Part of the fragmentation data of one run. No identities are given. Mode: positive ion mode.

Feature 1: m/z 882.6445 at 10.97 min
{"mz_values": [175.133, 879.669, 880.671, 880.725, 882.640, 115.075, 233.175, 117.090, 880.580, 186.121, 853.569, 331.242, 417.239, 545.414], "intensity_values": [1000, 933, 849, 762, 624, 593, 528, 435, 407, 394, 383, 377, 331, 331]}

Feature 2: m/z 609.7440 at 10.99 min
{"mz_values": [609.741, 607.460, 447.289, 389.249, 233.172, 409.267, 175.134, 505.335, 313.201, 563.374, 186.126, 438.290, 329.204, 117.090], "intensity_values": [1000, 564, 465, 441, 275, 234, 226, 223, 195, 192, 191, 165, 159, 159]}

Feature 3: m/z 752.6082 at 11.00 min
{"mz_values": [752.609, 227.198, 749.604, 749.529, 310.286, 309.282, 313.277, 443.276, 228.200, 441.284, 750.601, 195.127, 137.035, 311.300], "intensity_values": [1000, 232, 109, 86, 85, 75, 70, 67, 60, 53, 49, 48, 46, 46]}

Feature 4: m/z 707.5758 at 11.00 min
{"mz_values": [707.578, 365.134, 311.285, 366.134, 705.533, 227.207, 310.283, 704.509, 312.303, 233.118, 283.263, 167.109, 193.122, 395.252], "intensity_values": [1000, 522, 97, 95, 48, 48, 41, 32, 29, 29, 26, 25, 25, 25]}

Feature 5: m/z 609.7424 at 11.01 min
{"mz_values": [609.743, 447.290, 607.462, 505.336, 563.376, 186.123, 117.090, 389.250, 157.122, 195.148, 496.333, 423.356, 506.333, 467.305], "intensity_values": [1000, 345, 325, 297, 260, 216, 195, 190, 141, 109, 108, 107, 105, 105]}

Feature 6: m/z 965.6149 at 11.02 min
{"mz_values": [965.618, 963.685, 339.285, 337.271, 340.297, 602.511, 601.508, 309.279, 620.520, 962.658, 963.593, 961.682, 406.261, 157.120], "intensity_values": [1000, 124, 113, 60, 53, 53, 47, 45, 40, 39, 38, 36, 35, 33]}

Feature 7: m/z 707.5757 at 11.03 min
{"mz_values": [707.577, 365.135, 309.277, 366.138, 311.296, 705.552, 310.280, 227.200, 704.532, 427.215, 367.147, 159.113, 184.070, 283.263], "intensity_values": [1000, 405, 114, 98, 78, 71, 66, 54, 45, 34, 33, 30, 29, 28]}

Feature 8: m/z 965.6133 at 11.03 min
{"mz_values": [965.615, 339.285, 338.278, 340.290, 337.268, 963.667, 962.731, 602.516, 293.201, 367.229, 961.581, 541.404, 601.542, 233.029], "intensity_values": [1000, 149, 140, 95, 83, 72, 69, 52, 49, 47, 44, 40, 40, 38]}

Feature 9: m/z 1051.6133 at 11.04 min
{"mz_values": [1051.618, 1049.597, 453.019, 695.291, 584.163, 770.366, 697.304, 454.049, 825.428, 427.230, 510.089, 416.030, 297.185, 696.278], "intensity_values": [1000, 389, 51, 50, 39, 38, 35, 32, 30, 28, 28, 26, 26, 26]}

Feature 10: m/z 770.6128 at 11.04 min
{"mz_values": [770.616, 767.598, 768.600, 283.264, 768.536, 285.268, 766.572, 139.110, 119.083, 766.911, 149.099, 184.068, 405.224, 141.075], "intensity_values": [1000, 384, 320, 112, 100, 95, 74, 66, 57, 50, 47, 47, 46, 45]}

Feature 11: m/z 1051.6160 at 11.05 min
{"mz_values": [1051.623, 1049.613, 826.427, 565.166, 453.241, 640.241, 291.219, 641.231, 1048.708, 770.342, 827.419, 1049.807, 494.165, 454.048], "intensity_values": [1000, 165, 58, 48, 42, 42, 35, 31, 31, 31, 30, 28, 28, 27]}

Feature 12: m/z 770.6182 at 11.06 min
{"mz_values": [770.614, 767.587, 768.599, 487.303, 260.239, 337.098, 268.157, 709.517, 117.091, 411.388, 415.319, 727.469, 766.667, 205.120], "intensity_values": [1000, 254, 235, 113, 80, 65, 63, 56, 52, 47, 43, 43, 43, 42]}

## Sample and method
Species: Homo sapiens
Instrument: maXis
Study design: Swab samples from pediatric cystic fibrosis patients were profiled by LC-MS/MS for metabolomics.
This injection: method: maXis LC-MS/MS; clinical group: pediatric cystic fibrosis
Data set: Pediatric CF samples
Repository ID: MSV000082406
